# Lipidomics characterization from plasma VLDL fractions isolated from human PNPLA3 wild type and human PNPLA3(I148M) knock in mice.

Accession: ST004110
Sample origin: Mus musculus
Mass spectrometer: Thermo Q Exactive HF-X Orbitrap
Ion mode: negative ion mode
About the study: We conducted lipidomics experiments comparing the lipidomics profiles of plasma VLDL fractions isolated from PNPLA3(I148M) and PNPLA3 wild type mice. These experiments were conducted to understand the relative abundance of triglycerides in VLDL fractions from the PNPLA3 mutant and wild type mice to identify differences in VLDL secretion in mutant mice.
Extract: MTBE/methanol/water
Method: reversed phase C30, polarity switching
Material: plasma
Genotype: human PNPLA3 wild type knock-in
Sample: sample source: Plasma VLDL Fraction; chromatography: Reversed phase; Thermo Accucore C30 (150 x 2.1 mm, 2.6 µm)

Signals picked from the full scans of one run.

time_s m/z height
323 248.827 8.8e4
323 598.922 7.3e4
323 334.026 7.0e4
323 585.909 5.1e4
323 503.907 4.5e4
325 262.990 7.5e4
325 636.877 6.6e4
325 522.910 6.5e4
325 204.956 4.5e4
325 607.851 3.8e4
326 548.883 6.1e4
326 212.882 6.0e4
326 569.868 5.5e4
326 574.818 4.8e4
326 582.882 4.6e4
326 600.919 4.5e4
327 514.894 7.4e4
327 304.914 5.8e4
327 227.028 5.3e4
328 248.730 8.6e4
328 249.964 6.8e4
328 690.783 5.6e4
328 279.010 5.0e4
329 316.096 6.7e4
329 230.956 6.5e4
330 301.524 5.4e4
330 362.876 5.1e4
330 224.819 1.1e5
330 532.932 4.9e4
331 248.949 2.0e5
331 634.881 8.0e4
331 621.868 5.4e4
331 285.909 4.9e4
332 505.904 4.0e4
333 249.116 8.9e4
333 251.092 6.6e4
333 353.955 3.8e4
334 430.010 4.2e4
335 248.938 2.0e5
335 452.923 5.9e4
335 359.108 4.6e4
336 249.003 2.1e5
336 573.891 4.4e4
338 371.119 7.1e4
338 632.883 5.2e4
338 201.099 5.2e4
338 224.815 1.1e5
340 248.827 7.9e4
340 301.528 4.1e4
341 844.948 6.4e4
341 607.852 5.1e4
341 371.876 3.8e4
342 668.842 7.7e4
345 212.882 1.8e5
345 236.930 9.9e4
345 492.856 8.1e4
345 249.964 6.9e4
346 224.820 8.0e4
346 316.961 5.9e4
346 472.911 4.7e4
346 494.872 4.5e4
347 247.796 7.9e4
347 285.909 6.6e4
347 534.867 5.4e4
347 521.890 4.3e4
348 634.880 7.1e4
348 460.892 6.5e4
348 294.954 9.1e4
348 362.941 5.3e4
348 505.904 4.6e4
349 658.820 9.6e4
352 616.870 1.0e5
352 248.935 9.8e4
352 572.822 7.1e4
352 219.098 7.0e4
352 272.051 6.0e4
352 304.914 5.8e4
352 548.883 4.4e4
353 670.838 4.6e4
354 506.872 7.3e4
355 212.965 8.9e4
356 504.876 6.7e4
356 242.176 5.4e4
357 467.948 4.5e4
357 632.883 5.2e4
359 522.910 6.7e4
360 316.961 5.8e4
360 362.876 5.4e4
361 584.841 6.2e4
361 230.956 6.0e4
362 239.067 5.9e4
363 243.060 6.1e4
365 634.881 1.0e5
365 249.119 8.9e4
367 250.159 8.7e4
367 301.524 5.6e4
369 200.919 4.6e4
370 248.831 9.8e4
370 638.813 7.4e4
370 585.909 5.1e4
371 486.952 7.5e4
371 251.092 6.2e4
371 644.804 4.6e4
372 573.891 6.3e4
372 227.028 5.5e4
372 598.922 5.4e4
372 690.784 4.5e4
374 212.882 1.0e5
374 346.860 6.5e4
374 490.859 6.1e4
374 424.889 6.1e4
374 362.876 6.1e4
374 371.876 5.0e4
374 472.911 4.5e4
375 249.116 9.6e4
375 636.877 6.7e4
375 393.944 4.9e4
376 460.892 7.0e4
376 201.099 5.2e4
377 247.796 7.9e4
377 548.883 5.6e4
378 504.878 4.4e4
379 243.060 5.9e4
379 316.096 5.2e4
380 230.956 8.8e4
381 272.051 6.7e4
382 494.853 6.4e4
384 369.878 7.6e4
384 621.868 6.7e4
384 316.961 5.0e4
385 480.961 7.5e4
385 534.867 5.9e4
386 249.964 6.0e4
388 224.817 1.1e5
389 248.830 1.1e5
389 668.842 1.1e5
389 542.853 9.3e4
389 587.906 7.3e4
389 244.114 5.9e4
389 301.526 5.8e4
389 460.892 5.2e4
390 208.073 9.9e4
392 346.997 8.3e4
393 466.945 1.0e5
393 272.051 9.6e4
393 573.891 7.3e4
393 505.904 6.3e4
394 210.884 2.1e5
394 538.926 1.8e5
394 522.910 9.0e4
394 242.177 7.8e4
394 686.790 7.1e4
395 248.937 1.2e5
395 353.955 8.1e4
395 530.934 5.1e4
396 550.945 1.7e5
396 494.853 9.7e4
396 636.878 8.8e4
396 844.948 7.2e4
396 508.869 5.9e4
397 540.924 9.3e4
397 249.964 8.6e4
397 589.904 6.6e4
397 201.099 5.7e4
397 224.816 1.3e5
397 582.882 7.7e4
397 666.845 7.7e4
397 619.870 5.6e4
398 470.939 1.9e5
398 472.936 1.2e5
398 621.867 9.5e4
398 756.946 5.5e4
398 362.942 5.0e4
399 354.302 7.9e4
399 544.847 7.3e4
399 623.865 6.6e4
401 552.943 1.6e5
401 554.939 9.7e4
401 532.931 8.6e4
401 548.883 8.4e4
402 540.858 1.6e5
402 540.834 5.5e4
402 564.896 4.9e4
403 301.527 5.1e4
403 770.960 4.7e4
404 482.958 1.5e5
404 634.881 1.2e5
404 212.979 8.9e4
404 460.892 8.1e4
404 585.910 7.3e4
404 574.818 6.2e4
404 378.933 5.4e4
404 231.049 4.9e4
405 492.856 9.8e4
405 470.913 6.5e4
405 372.114 6.5e4
405 570.825 6.2e4
406 536.929 1.8e5
406 486.952 9.5e4
406 249.964 7.1e4
406 244.114 6.2e4
407 508.893 1.0e5
407 514.894 9.2e4
407 330.112 9.1e4
407 219.098 8.0e4
407 454.900 4.6e4
407 534.867 4.6e4
408 458.895 1.4e5
408 224.816 1.3e5
408 548.948 8.8e4
408 384.949 7.5e4
408 573.891 7.3e4
408 334.026 7.2e4
409 248.828 1.2e5
409 243.061 7.4e4
409 359.109 5.2e4
410 550.880 1.9e5
410 233.931 1.6e5
410 644.805 8.7e4
410 250.980 8.1e4
410 236.930 7.0e4
411 249.118 1.1e5
411 626.856 7.5e4
411 571.894 6.8e4
411 572.822 6.8e4
412 249.120 9.4e4
412 514.922 1.2e5
412 249.964 8.7e4
412 605.855 5.6e4
413 248.937 1.7e5
413 257.940 1.0e5
415 506.897 2.1e5
415 658.820 1.2e5
415 688.787 1.1e5
415 590.898 1.0e5
415 670.839 8.8e4
415 530.935 7.4e4
415 505.904 7.3e4
415 299.098 6.9e4
415 201.099 5.9e4
415 519.920 5.4e4
416 568.893 1.8e5
416 249.010 1.6e5
416 607.852 7.9e4
417 249.964 7.6e4
418 554.939 8.1e4
418 815.605 7.0e4
419 237.076 6.5e4
420 472.911 7.4e4
420 508.869 7.4e4
420 590.833 5.5e4
421 610.843 1.3e5
421 598.922 8.3e4
423 534.932 1.2e5
423 548.949 6.4e4
424 301.526 6.0e4
424 602.917 5.9e4
425 484.955 1.6e5
426 248.928 9.5e4
426 644.805 8.7e4
426 838.949 7.1e4
427 538.861 2.0e5
427 249.023 1.5e5
427 602.854 1.3e5
427 249.964 1.2e5
427 737.582 7.8e4
427 330.112 7.7e4
427 467.948 4.8e4
427 576.883 1.2e5
427 504.877 7.0e4
428 456.898 8.8e4
428 294.954 7.1e4
429 208.073 8.2e4
429 564.896 5.1e4
429 415.925 5.0e4
430 548.883 7.3e4
430 672.838 5.9e4
430 582.883 5.8e4
430 609.849 5.1e4
431 500.907 1.2e5
431 585.910 5.8e4
433 670.839 7.1e4
433 372.128 5.8e4
433 532.932 5.7e4
433 505.904 5.2e4
434 572.822 7.1e4
434 573.891 6.8e4
434 470.913 6.3e4
434 756.946 5.7e4
434 517.922 5.4e4
435 250.980 8.8e4
435 249.120 8.7e4
435 367.135 8.3e4
435 607.852 6.7e4
435 623.865 4.9e4
435 248.829 1.4e5
435 642.807 1.2e5
435 736.586 1.1e5
435 237.076 6.0e4
435 715.615 5.5e4
435 362.876 5.3e4
436 536.864 1.7e5
436 588.835 9.3e4
436 334.026 6.3e4
437 688.957 6.4e4
438 624.859 1.7e5
438 586.838 1.3e5
438 743.596 1.1e5
438 201.099 6.7e4
438 590.832 6.1e4
439 652.829 1.9e5
439 638.813 1.2e5
439 556.871 9.4e4
439 530.935 6.2e4
440 248.730 1.1e5
440 600.919 7.8e4
440 605.855 7.0e4
441 584.841 1.2e5
441 253.145 6.2e4
442 735.583 1.8e5
442 256.955 1.1e5
442 762.602 1.1e5
442 353.955 1.1e5
442 571.893 1.0e5
442 505.904 8.7e4
442 506.872 8.1e4
442 727.650 7.1e4
442 294.954 6.4e4
442 598.858 5.1e4
443 690.784 9.0e4
443 582.883 8.2e4
443 362.942 7.9e4
443 480.961 7.6e4
443 212.965 6.8e4
443 521.916 4.7e4
443 793.630 1.5e5
443 763.605 9.7e4
443 490.859 9.3e4
443 330.112 8.0e4
443 548.883 7.4e4
443 532.931 7.1e4
443 504.878 6.7e4
443 598.923 6.7e4
444 249.964 9.9e4
444 655.829 5.5e4
446 616.871 1.3e5
446 590.833 7.3e4
446 686.789 5.5e4
446 585.910 5.4e4
447 249.964 8.5e4
449 582.909 1.5e5
449 346.998 8.7e4
449 253.145 6.1e4
449 626.856 6.1e4
450 229.008 5.7e4
450 467.948 5.1e4
450 666.845 9.8e4
450 267.068 6.2e4
451 403.094 5.2e4
451 371.902 4.4e4
452 640.810 1.5e5
453 632.884 1.1e5
453 249.964 7.9e4
453 414.985 6.8e4
453 212.988 5.5e4
453 572.822 4.9e4
455 548.883 7.7e4
456 249.117 1.2e5
456 294.954 9.2e4
456 256.955 8.4e4
456 227.028 5.9e4
456 362.876 5.7e4
457 668.843 9.6e4
457 334.027 7.9e4
457 249.964 7.8e4
457 763.605 7.3e4
457 692.781 5.0e4
458 470.913 4.0e4
460 249.964 9.3e4
461 600.919 8.1e4
461 650.832 6.0e4
461 623.865 4.7e4
461 415.925 4.5e4
462 794.634 6.3e4
462 585.909 4.8e4
463 598.922 8.5e4
463 554.939 7.0e4
464 299.098 7.6e4
464 343.124 6.9e4
464 367.135 6.5e4
465 666.846 5.7e4
465 262.990 1.1e5
465 339.905 8.3e4
465 236.930 8.1e4
465 245.989 6.0e4
466 224.812 1.3e5
468 248.937 1.5e5
469 250.980 8.3e4
469 644.805 7.2e4
470 736.586 8.3e4
